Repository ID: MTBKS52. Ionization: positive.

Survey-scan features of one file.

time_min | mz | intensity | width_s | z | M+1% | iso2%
4.22 | 111.021 | 3.5e1 | 18 | - | - | -
4.22 | 186.966 | 3.0e1 | 6 | - | - | -
4.22 | 114.073 | 1.3e1 | 10 | - | - | -
4.22 | 115.961 | 9.1e0 | 5 | - | - | -
4.23 | 361.170 | 8.7e0 | 5 | - | - | -
4.24 | 128.954 | 5.6e1 | 7 | - | - | -
4.25 | 986.128 | 9.1e0 | 5 | - | - | -
4.27 | 553.305 | 2.3e1 | 4 | - | - | -
4.27 | 691.114 | 8.1e0 | 6 | - | - | -
4.28 | 595.733 | 7.7e1 | 3 | - | - | -
4.28 | 1247.231 | 2.9e1 | 4 | - | - | -
4.28 | 918.369 | 2.4e1 | 10 | - | - | -
4.28 | 593.836 | 1.4e1 | 4 | - | - | -
4.30 | 633.134 | 5.2e1 | 5 | - | - | -
4.35 | 111.016 | 3.1e1 | 6 | - | - | -
4.35 | 126.094 | 1.5e1 | 3 | - | - | -
4.35 | 112.957 | 1.1e1 | 5 | - | - | -
4.35 | 100.504 | 8.1e0 | 4 | - | - | -
4.35 | 130.971 | 5.6e1 | 7 | - | - | -
4.35 | 111.983 | 1.8e1 | 6 | - | - | -
4.35 | 523.576 | 1.0e1 | 3 | - | - | -
4.36 | 239.132 | 6.7e1 | 2 | - | - | -
4.38 | 197.087 | 8.4e1 | 3 | - | - | -
4.38 | 518.230 | 5.3e1 | 4 | - | - | -
4.40 | 771.215 | 6.5e1 | 5 | - | - | -
4.41 | 143.115 | 4.0e1 | 5 | - | - | -
4.41 | 625.765 | 6.9e1 | 3 | - | - | -
4.42 | 819.209 | 9.2e1 | 3 | - | - | -
4.42 | 1464.271 | 4.4e1 | 4 | - | - | -
4.42 | 1273.297 | 2.2e1 | 3 | - | - | -
4.44 | 768.075 | 1.6e1 | 5 | - | - | -
4.46 | 577.152 | 2.9e1 | 4 | - | - | -
4.46 | 158.967 | 1.0e2 | 6 | - | - | -
4.46 | 496.221 | 8.8e1 | 3 | - | - | -
4.46 | 141.966 | 4.4e1 | 6 | - | - | -
4.47 | 594.198 | 1.5e1 | 4 | - | - | -
4.48 | 130.973 | 5.9e1 | 9 | - | - | -
4.48 | 111.022 | 3.6e1 | 9 | - | - | -
4.48 | 339.072 | 3.1e1 | 5 | - | - | -
4.50 | 536.227 | 5.8e1 | 3 | - | - | -
4.51 | 279.175 | 9.9e1 | 3 | - | - | -
4.51 | 332.225 | 7.7e1 | 3 | - | - | -
4.53 | 579.182 | 1.1e2 | 3 | - | - | -
4.53 | 705.144 | 1.7e1 | 4 | - | - | -
4.53 | 706.109 | 9.8e0 | 3 | - | - | -
4.58 | 756.332 | 4.2e1 | 3 | - | - | -
4.59 | 110.016 | 1.6e1 | 9 | - | - | -
4.60 | 141.962 | 4.1e1 | 10 | - | - | -
4.60 | 110.022 | 1.4e1 | 4 | - | - | -
4.60 | 623.256 | 9.1e0 | 3 | - | - | -
4.61 | 130.969 | 5.0e1 | 7 | - | - | -
4.61 | 111.019 | 4.1e1 | 5 | - | - | -
4.61 | 154.990 | 1.7e1 | 8 | - | - | -
4.63 | 233.089 | 5.4e1 | 4 | - | - | -
4.63 | 186.959 | 3.7e1 | 4 | - | - | -
4.63 | 114.973 | 1.0e1 | 5 | - | - | -
4.63 | 554.225 | 6.9e1 | 2 | - | - | -
4.64 | 137.062 | 8.5e1 | 5 | - | - | -
4.64 | 759.204 | 6.5e1 | 5 | - | - | -
4.65 | 137.065 | 7.9e1 | 4 | - | - | -
4.66 | 359.140 | 2.9e1 | 5 | - | - | -
4.66 | 100.507 | 5.9e0 | 2 | - | - | -
4.68 | 577.159 | 5.4e1 | 3 | - | - | -
4.68 | 540.245 | 5.3e1 | 4 | - | - | -
4.69 | 331.160 | 9.3e1 | 4 | - | - | -
4.69 | 165.060 | 8.0e1 | 4 | - | - | -
4.73 | 699.100 | 2.1e1 | 3 | - | - | -
4.73 | 110.020 | 2.0e1 | 8 | - | - | -
4.74 | 832.243 | 3.1e1 | 2 | - | - | -
4.74 | 423.125 | 1.5e1 | 3 | - | - | -
4.74 | 583.163 | 9.1e0 | 5 | - | - | -
4.75 | 130.973 | 6.1e1 | 13 | - | - | -
4.76 | 625.184 | 8.0e1 | 5 | - | - | -
4.76 | 481.135 | 1.5e1 | 4 | - | - | -
4.76 | 172.000 | 1.0e1 | 5 | - | - | -
4.79 | 691.275 | 1.4e1 | 4 | - | - | -
4.79 | 154.999 | 1.2e1 | 4 | - | - | -
4.79 | 100.509 | 1.1e1 | 5 | - | - | -
4.79 | 594.275 | 9.1e0 | 6 | - | - | -
4.79 | 158.966 | 1.1e2 | 16 | - | - | -
4.79 | 111.019 | 4.5e1 | 10 | - | - | -
4.80 | 593.225 | 1.6e1 | 4 | - | - | -
4.80 | 112.024 | 1.6e1 | 6 | - | - | -
4.81 | 933.251 | 1.6e1 | 4 | - | - | -
4.82 | 186.964 | 3.2e1 | 5 | - | - | -
4.84 | 834.239 | 2.2e1 | 8 | - | - | -
4.85 | 177.057 | 9.3e1 | 5 | - | - | -
4.85 | 763.196 | 7.5e1 | 3 | - | - | -
4.85 | 855.145 | 5.7e1 | 4 | - | - | -
4.86 | 775.208 | 1.1e2 | 4 | - | - | -
4.86 | 794.169 | 9.3e1 | 4 | - | - | -
4.86 | 1564.307 | 6.4e1 | 3 | - | - | -
4.86 | 114.075 | 1.1e1 | 7 | - | - | -
4.87 | 799.622 | 1.4e1 | 4 | - | - | -
4.88 | 648.068 | 4.1e1 | 5 | - | - | -
4.91 | 463.126 | 8.8e1 | 3 | - | - | -
4.92 | 156.982 | 7.1e0 | 4 | - | - | -
4.94 | 596.288 | 5.8e1 | 4 | - | - | -
4.94 | 141.964 | 5.3e1 | 12 | - | - | -
4.94 | 384.191 | 3.6e1 | 3 | - | - | -
